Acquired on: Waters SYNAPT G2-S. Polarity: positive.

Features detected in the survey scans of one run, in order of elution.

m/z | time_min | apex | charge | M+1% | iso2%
844.6085 | 9.78 | 6.4e3 | 1 | 70 | -
764.6587 | 9.78 | 6.4e3 | - | - | -
192.9063 | 9.78 | 6.2e3 | - | - | -
626.7462 | 9.78 | 6.1e3 | - | - | -
528.7684 | 9.78 | 5.6e3 | - | - | -
748.6254 | 9.78 | 5.5e3 | - | - | -
670.7552 | 9.78 | 4.8e3 | - | - | -
292.8812 | 9.78 | 4.5e3 | - | - | -
664.6827 | 9.78 | 4.5e3 | - | - | -
430.7925 | 9.78 | 4.3e3 | - | - | -
584.8137 | 9.78 | 3.8e3 | - | - | -
390.8579 | 9.78 | 3.1e3 | - | - | -
612.7120 | 9.78 | 2.7e3 | - | - | -
514.7377 | 9.78 | 1.8e3 | - | - | -
416.7596 | 9.78 | 1.6e3 | - | - | -
318.7837 | 9.78 | 1.6e3 | - | - | -
140.9948 | 9.86 | 9.7e3 | - | - | -
592.6082 | 9.86 | 8.7e3 | - | - | -
372.7513 | 9.86 | 8.3e3 | - | - | -
468.7294 | 9.86 | 8.2e3 | - | - | -
508.6634 | 9.86 | 8.0e3 | - | - | -
566.7053 | 9.86 | 7.7e3 | - | - | -
359.9903 | 9.86 | 7.5e3 | - | - | -
648.6514 | 9.86 | 6.2e3 | - | - | -
552.6733 | 9.86 | 5.7e3 | - | - | -
606.6405 | 9.86 | 5.6e3 | - | - | -
568.7035 | 9.86 | 5.5e3 | - | - | -
470.7273 | 9.86 | 5.3e3 | - | - | -
688.5861 | 9.86 | 5.1e3 | - | - | -
510.6625 | 9.86 | 4.4e3 | - | - | -
704.6173 | 9.86 | 4.2e3 | - | - | -
650.6497 | 9.86 | 4.1e3 | - | - | -
608.6390 | 9.86 | 4.0e3 | - | - | -
690.5830 | 9.86 | 3.5e3 | - | - | -
706.6154 | 9.86 | 3.4e3 | - | - | -
786.5641 | 9.86 | 2.5e3 | - | - | -
456.6945 | 9.86 | 2.4e3 | - | - | -
802.5996 | 9.86 | 2.2e3 | - | - | -
160.9014 | 9.86 | 2.0e3 | - | - | -
374.7505 | 9.86 | 1.5e3 | - | - | -
189.1234 | 9.98 | 8.3e3 | - | - | -
316.1745 | 9.98 | 7.0e3 | - | - | -
320.0735 | 9.98 | 6.4e3 | - | - | -
358.0294 | 9.98 | 5.8e3 | - | - | -
834.3607 | 9.98 | 5.3e3 | 1 | 61 | -
170.0923 | 9.98 | 3.0e3 | - | - | -
781.1449 | 9.98 | 2.5e3 | - | - | -
290.0634 | 9.98 | 1.8e3 | - | - | -
439.1924 | 9.98 | 1.4e3 | - | - | -
458.4712 | 9.98 | 1.4e3 | - | - | -
514.5325 | 9.98 | 1.0e3 | - | - | -
369.2485 | 10.06 | 8.1e3 | 1 | 21 | -
322.0348 | 10.06 | 4.7e3 | - | - | -
284.0794 | 10.06 | 4.0e3 | - | - | -
118.0862 | 10.06 | 2.8e3 | - | - | -
241.1547 | 10.06 | 2.1e3 | - | - | -
178.1072 | 10.06 | 2.1e3 | - | - | -
192.1232 | 10.06 | 1.7e3 | - | - | -
321.1306 | 10.06 | 1.5e3 | - | - | -
365.1551 | 10.06 | 1.5e3 | - | - | -
122.0270 | 10.06 | 1.4e3 | - | - | -
326.3781 | 10.06 | 1.2e3 | - | - | -
754.7792 | 10.12 | 8.9e3 | 1 | 69 | -
262.1277 | 10.12 | 5.9e3 | - | - | -
279.6854 | 10.12 | 4.5e3 | - | - | -
381.2501 | 10.12 | 3.9e3 | - | - | -
307.0431 | 10.12 | 3.0e3 | - | - | -
843.3752 | 10.12 | 2.9e3 | - | - | -
842.3718 | 10.12 | 2.6e3 | - | - | -
620.7240 | 10.12 | 1.7e3 | - | - | -
497.2362 | 10.12 | 1.2e3 | - | - | -
755.2927 | 10.21 | 1.8e3 | - | - | -
622.1595 | 10.27 | 7.1e3 | - | - | -
585.1388 | 10.27 | 6.2e3 | - | - | -
216.1228 | 10.27 | 3.0e3 | - | - | -
230.0955 | 10.27 | 2.8e3 | - | - | -
527.2444 | 10.27 | 2.7e3 | - | - | -
735.8030 | 10.27 | 2.6e3 | 2 | 101 | -
186.1058 | 10.27 | 2.5e3 | - | - | -
832.4099 | 10.27 | 2.0e3 | - | - | -
823.3932 | 10.27 | 2.0e3 | - | - | -
534.2933 | 10.27 | 1.8e3 | - | - | -
304.1976 | 10.35 | 9.3e3 | - | - | -
124.0869 | 10.35 | 3.6e3 | - | - | -
592.3165 | 10.35 | 3.3e3 | - | - | -
357.2484 | 10.35 | 1.8e3 | - | - | -
761.3407 | 10.35 | 1.2e3 | - | - | -
203.1388 | 10.41 | 8.7e3 | - | - | -
283.1217 | 10.41 | 8.1e3 | - | - | -
834.2372 | 10.41 | 4.8e3 | 1 | 64 | -
265.1111 | 10.41 | 3.9e3 | - | - | -
246.1810 | 10.41 | 3.8e3 | - | - | -
237.0859 | 10.41 | 3.7e3 | - | - | -
538.2043 | 10.41 | 3.2e3 | - | - | -
122.0714 | 10.41 | 2.2e3 | - | - | -
682.3882 | 10.41 | 2.0e3 | - | - | -
281.0506 | 10.41 | 1.8e3 | - | - | -
817.3334 | 10.41 | 1.7e3 | - | - | -
280.1867 | 10.41 | 1.6e3 | - | - | -
429.0869 | 10.41 | 1.3e3 | - | - | -
256.0813 | 10.47 | 5.8e3 | - | - | -
238.0707 | 10.47 | 5.4e3 | - | - | -
208.1696 | 10.47 | 3.8e3 | - | - | -
211.0711 | 10.47 | 2.4e3 | - | - | -
355.0690 | 10.47 | 2.3e3 | - | - | -
612.1812 | 10.47 | 1.3e3 | - | - | -
341.0171 | 10.47 | 1.1e3 | - | - | -
511.2967 | 10.56 | 8.1e3 | 2 | 48 | -
213.1232 | 10.56 | 6.2e3 | - | - | -
329.0741 | 10.56 | 4.1e3 | - | - | -
484.2742 | 10.56 | 3.0e3 | - | - | -
116.0706 | 10.56 | 2.6e3 | - | - | -
239.1139 | 10.56 | 1.9e3 | - | - | -
672.3485 | 10.56 | 1.6e3 | - | - | -
361.3640 | 10.56 | 1.3e3 | - | - | -
685.2010 | 10.62 | 5.3e3 | 1 | 65 | -
175.1190 | 10.62 | 4.0e3 | - | - | -
268.0510 | 10.62 | 3.3e3 | - | - | -
429.2432 | 10.62 | 2.6e3 | - | - | -
144.0479 | 10.62 | 1.8e3 | - | - | -
684.2000 | 10.70 | 7.5e3 | - | - | -
832.2375 | 10.70 | 6.8e3 | 1 | 83 | -
144.1016 | 10.70 | 6.5e3 | - | - | -
434.1157 | 10.70 | 6.4e3 | - | - | -
268.2636 | 10.70 | 1.2e3 | - | - | -
123.0552 | 10.76 | 3.3e3 | - | - | -
578.3023 | 10.85 | 6.9e3 | - | - | -
405.0086 | 10.91 | 5.6e3 | - | - | -
180.0865 | 10.97 | 8.2e3 | - | - | -
288.1067 | 10.97 | 8.2e3 | - | - | -
238.1182 | 10.97 | 5.9e3 | - | - | -
238.0707 | 10.97 | 4.9e3 | - | - | -
216.0869 | 10.97 | 4.8e3 | - | - | -
543.1304 | 10.97 | 4.7e3 | - | - | -
109.0283 | 10.97 | 4.3e3 | - | - | -
367.1963 | 10.97 | 3.6e3 | - | - | -
297.1438 | 10.97 | 3.1e3 | - | - | -
159.0763 | 11.05 | 9.3e3 | - | - | -
310.1753 | 11.05 | 9.1e3 | - | - | -
231.0972 | 11.05 | 8.0e3 | - | - | -
102.0914 | 11.05 | 6.8e3 | - | - | -
630.3221 | 11.05 | 5.1e3 | - | - | -
234.0968 | 11.05 | 4.1e3 | - | - | -
240.2319 | 11.05 | 3.6e3 | - | - | -
321.0575 | 11.05 | 3.3e3 | - | - | -
203.0522 | 11.11 | 9.6e3 | - | - | -
300.2022 | 11.11 | 3.7e3 | - | - | -
331.1104 | 11.20 | 7.9e3 | - | - | -
282.1530 | 11.26 | 8.5e3 | - | - | -
651.8079 | 11.26 | 4.5e3 | - | - | -
340.1107 | 11.26 | 2.3e3 | - | - | -
830.3698 | 11.26 | 2.2e3 | - | - | -
844.3771 | 11.26 | 1.5e3 | - | - | -
200.0401 | 11.34 | 6.5e3 | - | - | -
774.3464 | 11.34 | 6.2e3 | 2 | 126 | -
340.1590 | 11.34 | 3.6e3 | - | - | -
178.0585 | 11.34 | 3.4e3 | - | - | -
837.3514 | 11.34 | 2.2e3 | - | - | -
782.3294 | 11.34 | 1.9e3 | - | - | -
763.3456 | 11.40 | 2.9e3 | - | - | -
365.2762 | 11.40 | 1.9e3 | - | - | -
226.9041 | 11.46 | 6.6e3 | - | - | -
708.3686 | 11.46 | 2.3e3 | - | - | -
226.0691 | 11.55 | 4.9e3 | - | - | -
689.2074 | 11.55 | 4.1e3 | - | - | -
687.1948 | 11.61 | 3.3e3 | - | - | -
838.3697 | 11.61 | 2.6e3 | - | - | -
611.1816 | 11.61 | 2.1e3 | - | - | -
253.0079 | 11.69 | 7.6e3 | - | - | -
834.2348 | 11.69 | 3.9e3 | - | - | -
827.3752 | 11.69 | 2.1e3 | - | - | -
242.6412 | 11.76 | 8.0e3 | - | - | -
156.0764 | 11.76 | 5.1e3 | - | - | -
827.4044 | 11.76 | 2.9e3 | - | - | -
264.0890 | 11.76 | 2.9e3 | - | - | -
696.1429 | 11.76 | 2.8e3 | - | - | -
686.3875 | 11.76 | 2.4e3 | - | - | -
811.3945 | 11.76 | 2.0e3 | - | - | -
731.2190 | 11.84 | 5.7e3 | - | - | -
147.1127 | 11.84 | 3.2e3 | - | - | -
208.1695 | 11.84 | 2.4e3 | - | - | -
839.4199 | 11.84 | 2.3e3 | - | - | -
830.3941 | 11.84 | 1.9e3 | - | - | -
273.1076 | 11.90 | 9.5e3 | - | - | -
471.1806 | 11.90 | 8.1e3 | - | - | -
291.1177 | 11.90 | 6.8e3 | - | - | -
168.0655 | 11.90 | 6.4e3 | - | - | -
134.0280 | 11.90 | 5.9e3 | - | - | -
297.1439 | 11.90 | 5.2e3 | - | - | -
309.1281 | 11.90 | 4.3e3 | - | - | -
453.1696 | 11.90 | 4.0e3 | - | - | -
102.0549 | 11.90 | 3.8e3 | - | - | -
696.3510 | 11.90 | 3.0e3 | - | - | -
230.0952 | 11.90 | 2.7e3 | - | - | -
761.2157 | 11.90 | 2.5e3 | - | - | -
225.0866 | 11.96 | 7.6e3 | - | - | -
163.0600 | 11.96 | 6.4e3 | - | - | -
208.0600 | 11.96 | 5.5e3 | - | - | -
262.1281 | 11.96 | 5.2e3 | - | - | -
216.0865 | 11.96 | 5.1e3 | - | - | -
274.0916 | 11.96 | 4.8e3 | - | - | -
276.1439 | 11.96 | 4.0e3 | - | - | -
234.0969 | 11.96 | 3.6e3 | - | - | -
763.3686 | 11.96 | 1.8e3 | - | - | -
821.4134 | 11.96 | 1.8e3 | - | - | -
825.3992 | 12.05 | 9.0e3 | - | - | -
317.1923 | 12.05 | 7.7e3 | - | - | -
741.3679 | 12.05 | 6.2e3 | - | - | -
158.9507 | 12.05 | 5.6e3 | - | - | -
801.3923 | 12.05 | 5.5e3 | - | - | -
240.2318 | 12.05 | 4.8e3 | - | - | -
773.3757 | 12.05 | 2.1e3 | - | - | -
148.0607 | 12.11 | 9.1e3 | - | - | -
365.2020 | 12.11 | 6.9e3 | - | - | -
806.4058 | 12.11 | 3.0e3 | - | - | -
839.4047 | 12.19 | 2.6e3 | 1 | 71 | -
846.4252 | 12.19 | 2.5e3 | - | - | -
838.4024 | 12.19 | 1.9e3 | - | - | -
487.2553 | 12.26 | 5.9e3 | - | - | -
791.3871 | 12.26 | 3.4e3 | - | - | -
797.3772 | 12.26 | 2.9e3 | - | - | -
805.3857 | 12.26 | 2.6e3 | - | - | -
807.3960 | 12.26 | 2.3e3 | - | - | -
846.0609 | 12.26 | 2.1e3 | - | - | -
471.1797 | 12.34 | 8.8e3 | - | - | -
635.7679 | 12.34 | 7.3e3 | 2 | 91 | -
584.1567 | 12.34 | 6.3e3 | - | - | -
760.2185 | 12.34 | 6.3e3 | - | - | -
116.0707 | 12.34 | 6.3e3 | - | - | -
374.2133 | 12.34 | 4.9e3 | - | - | -
642.2318 | 12.34 | 4.6e3 | - | - | -
333.0853 | 12.34 | 4.6e3 | - | - | -
789.3954 | 12.34 | 4.2e3 | - | - | -
467.1343 | 12.34 | 3.9e3 | - | - | -
692.3697 | 12.34 | 2.8e3 | - | - | -
710.2133 | 12.34 | 2.3e3 | - | - | -
206.1514 | 12.40 | 5.4e3 | - | - | -
129.1023 | 12.40 | 5.4e3 | - | - | -
397.2545 | 12.40 | 3.5e3 | - | - | -
346.2079 | 12.40 | 3.3e3 | - | - | -
190.0974 | 12.47 | 6.2e3 | - | - | -
238.1181 | 12.47 | 6.2e3 | - | - | -
318.1289 | 12.47 | 4.8e3 | - | - | -
300.1181 | 12.47 | 4.5e3 | - | - | -
186.1056 | 12.47 | 4.2e3 | - | - | -
310.1866 | 12.47 | 2.9e3 | - | - | -
839.6535 | 12.47 | 1.8e3 | - | - | -
233.0390 | 12.55 | 7.0e3 | - | - | -
303.1769 | 12.61 | 8.7e3 | - | - | -
273.1441 | 12.61 | 6.4e3 | - | - | -
309.1645 | 12.61 | 5.5e3 | - | - | -
251.1133 | 12.61 | 4.4e3 | - | - | -
390.1984 | 12.70 | 9.2e3 | - | - | -
610.1810 | 12.70 | 4.5e3 | - | - | -
210.0890 | 12.70 | 4.0e3 | - | - | -
114.0549 | 12.70 | 3.1e3 | - | - | -
828.0815 | 12.76 | 4.6e3 | 3 | 85 | -
833.2273 | 12.76 | 4.2e3 | - | - | -
601.3317 | 12.76 | 4.1e3 | 1 | 49 | -
848.0709 | 12.76 | 3.0e3 | - | - | -
827.9225 | 12.76 | 2.5e3 | 2 | 155 | -
847.9943 | 12.84 | 8.0e3 | - | - | -
335.1342 | 12.84 | 7.6e3 | - | - | -
147.1127 | 12.84 | 6.5e3 | - | - | -
798.5924 | 12.84 | 6.1e3 | - | - | -
835.2212 | 12.84 | 4.5e3 | - | - | -
244.1651 | 12.84 | 2.6e3 | - | - | -
832.0775 | 12.84 | 2.2e3 | - | - | -
830.7271 | 12.84 | 2.1e3 | - | - | -
794.3880 | 12.90 | 2.1e3 | - | - | -
771.2602 | 12.97 | 3.1e3 | - | - | -
809.9205 | 13.05 | 6.2e3 | - | - | -
812.3944 | 13.05 | 5.5e3 | - | - | -
810.0396 | 13.11 | 5.7e3 | - | - | -
787.2373 | 13.11 | 5.3e3 | - | - | -
810.1777 | 13.11 | 4.0e3 | - | - | -
830.4267 | 13.11 | 2.7e3 | - | - | -
259.1285 | 13.20 | 9.4e3 | - | - | -
793.3974 | 13.20 | 4.4e3 | - | - | -
832.4101 | 13.20 | 3.8e3 | - | - | -
827.4198 | 13.20 | 2.7e3 | - | - | -
787.3966 | 13.20 | 2.7e3 | - | - | -
820.4232 | 13.20 | 2.1e3 | - | - | -
833.2401 | 13.26 | 5.2e3 | - | - | -
833.4121 | 13.26 | 4.3e3 | - | - | -
263.1597 | 13.26 | 3.7e3 | - | - | -
685.2009 | 13.34 | 3.8e3 | - | - | -
846.6443 | 13.40 | 5.4e3 | - | - | -
328.6944 | 13.47 | 8.4e3 | - | - | -
128.0705 | 13.47 | 5.5e3 | - | - | -
831.4060 | 13.55 | 5.8e3 | - | - | -
849.4493 | 13.61 | 5.6e3 | - | - | -
828.1057 | 13.61 | 5.3e3 | - | - | -
824.1475 | 13.69 | 8.0e3 | - | - | -
822.3889 | 13.69 | 6.9e3 | - | - | -
847.7002 | 13.69 | 6.5e3 | - | - | -
841.5514 | 13.69 | 5.3e3 | - | - | -
785.1433 | 13.69 | 5.0e3 | - | - | -
800.2436 | 13.69 | 4.5e3 | - | - | -
840.0992 | 13.69 | 4.5e3 | - | - | -
766.6290 | 13.69 | 4.2e3 | 2 | 116 | -
834.3960 | 13.69 | 4.1e3 | - | - | -
824.0490 | 13.69 | 4.1e3 | - | - | -
844.2527 | 13.69 | 3.9e3 | - | - | -
824.0091 | 13.69 | 3.9e3 | - | - | -
766.4122 | 13.69 | 3.5e3 | - | - | -
847.4580 | 13.76 | 9.0e3 | 2 | 68 | -
730.2305 | 13.76 | 8.9e3 | - | - | -
801.5728 | 13.76 | 7.9e3 | - | - | -
767.0062 | 13.76 | 7.8e3 | - | - | -
766.8762 | 13.76 | 7.0e3 | 2 | 84 | -
832.1548 | 13.76 | 7.0e3 | 2 | 96 | -
783.3861 | 13.76 | 6.8e3 | - | - | -
802.2413 | 13.76 | 6.8e3 | - | - | -
802.1952 | 13.76 | 6.7e3 | - | - | -
755.8729 | 13.76 | 6.4e3 | - | - | -
806.3813 | 13.76 | 5.4e3 | 1 | 74 | -
832.0989 | 13.76 | 5.4e3 | - | - | -
796.3718 | 13.76 | 4.4e3 | - | - | -
846.6956 | 13.76 | 4.1e3 | - | - | -
842.1037 | 13.84 | 9.3e3 | - | - | -
847.6628 | 13.84 | 8.0e3 | - | - | -
847.5627 | 13.84 | 6.6e3 | - | - | -
803.8194 | 13.84 | 6.5e3 | - | - | -
847.4066 | 13.84 | 6.5e3 | 1 | 61 | -
801.2854 | 13.84 | 6.0e3 | - | - | -
807.4376 | 13.84 | 5.3e3 | - | - | -
841.2034 | 13.84 | 5.0e3 | - | - | -
801.3307 | 13.84 | 4.8e3 | 3 | 85 | -
801.1904 | 13.84 | 4.8e3 | 3 | 105 | -
847.3477 | 13.84 | 4.8e3 | - | - | -
843.2073 | 13.84 | 4.1e3 | - | - | -
837.4032 | 13.84 | 4.0e3 | - | - | -
832.4019 | 13.90 | 9.6e3 | - | - | -
803.7552 | 13.90 | 9.1e3 | - | - | -
730.1327 | 13.90 | 8.7e3 | - | - | -
840.6022 | 13.90 | 8.4e3 | 2 | 66 | -
841.4071 | 13.90 | 8.3e3 | 2 | 104 | -
838.4011 | 13.90 | 8.1e3 | - | - | -
803.8788 | 13.90 | 8.1e3 | - | - | -
832.1432 | 13.90 | 7.5e3 | 2 | 69 | -
833.2497 | 13.90 | 7.3e3 | - | - | -
798.6196 | 13.90 | 6.4e3 | - | - | -
730.3072 | 13.90 | 6.3e3 | - | - | -
730.2166 | 13.90 | 6.1e3 | - | - | -
699.6250 | 13.90 | 5.4e3 | - | - | -
806.2021 | 13.90 | 5.0e3 | - | - | -
699.7116 | 13.90 | 5.0e3 | - | - | -
810.8097 | 13.90 | 4.6e3 | - | - | -
840.9983 | 13.90 | 4.5e3 | - | - | -
840.7523 | 13.90 | 4.4e3 | 2 | 137 | -
762.4160 | 13.90 | 4.2e3 | - | - | -
803.9471 | 13.96 | 6.4e3 | - | - | -
803.6935 | 13.96 | 6.2e3 | - | - | -
841.2952 | 13.96 | 5.9e3 | - | - | -
801.2360 | 13.96 | 5.4e3 | - | - | -
841.1411 | 13.96 | 5.3e3 | - | - | -
699.7915 | 13.96 | 5.1e3 | - | - | -
730.2659 | 13.96 | 5.1e3 | - | - | -
806.0053 | 13.96 | 3.7e3 | - | - | -
770.3291 | 14.05 | 9.0e3 | - | - | -
810.6875 | 14.05 | 8.7e3 | - | - | -
770.1829 | 14.05 | 8.3e3 | - | - | -
792.4088 | 14.05 | 6.0e3 | - | - | -
809.9414 | 14.05 | 5.6e3 | 1 | 72 | -
810.6474 | 14.05 | 4.6e3 | - | - | -
764.8696 | 14.05 | 3.5e3 | - | - | -
770.3771 | 14.11 | 8.2e3 | - | - | -
764.1846 | 14.11 | 7.0e3 | - | - | -
809.0444 | 14.11 | 6.6e3 | - | - | -
730.0872 | 14.11 | 5.9e3 | - | - | -
801.4309 | 14.11 | 5.5e3 | - | - | -
791.9089 | 14.11 | 5.4e3 | 3 | 94 | -
839.7927 | 14.11 | 5.1e3 | - | - | -
841.4431 | 14.11 | 4.9e3 | - | - | -
810.4925 | 14.11 | 4.2e3 | - | - | -
833.1434 | 14.11 | 3.2e3 | - | - | -
840.1453 | 14.19 | 5.2e3 | - | - | -
842.6409 | 14.19 | 3.6e3 | - | - | -
848.7813 | 14.19 | 3.3e3 | - | - | -
800.5699 | 14.25 | 6.0e3 | - | - | -
763.3105 | 14.25 | 5.6e3 | - | - | -
800.6718 | 14.25 | 4.9e3 | - | - | -
763.5394 | 14.25 | 4.5e3 | - | - | -
765.3980 | 14.25 | 4.4e3 | - | - | -
764.2740 | 14.25 | 4.2e3 | - | - | -
800.7112 | 14.25 | 4.2e3 | - | - | -
764.2249 | 14.25 | 4.1e3 | - | - | -
845.8129 | 14.25 | 4.0e3 | - | - | -
795.3872 | 14.25 | 3.6e3 | - | - | -
816.6904 | 14.25 | 3.4e3 | - | - | -
842.2901 | 14.25 | 3.3e3 | - | - | -
763.6339 | 14.34 | 9.2e3 | - | - | -
762.1265 | 14.34 | 9.0e3 | - | - | -
814.5415 | 14.34 | 8.2e3 | - | - | -
814.6771 | 14.34 | 7.9e3 | - | - | -
799.5780 | 14.34 | 7.3e3 | - | - | -
799.6300 | 14.34 | 6.8e3 | - | - | -
763.5700 | 14.34 | 6.2e3 | - | - | -
765.0469 | 14.34 | 5.7e3 | - | - | -
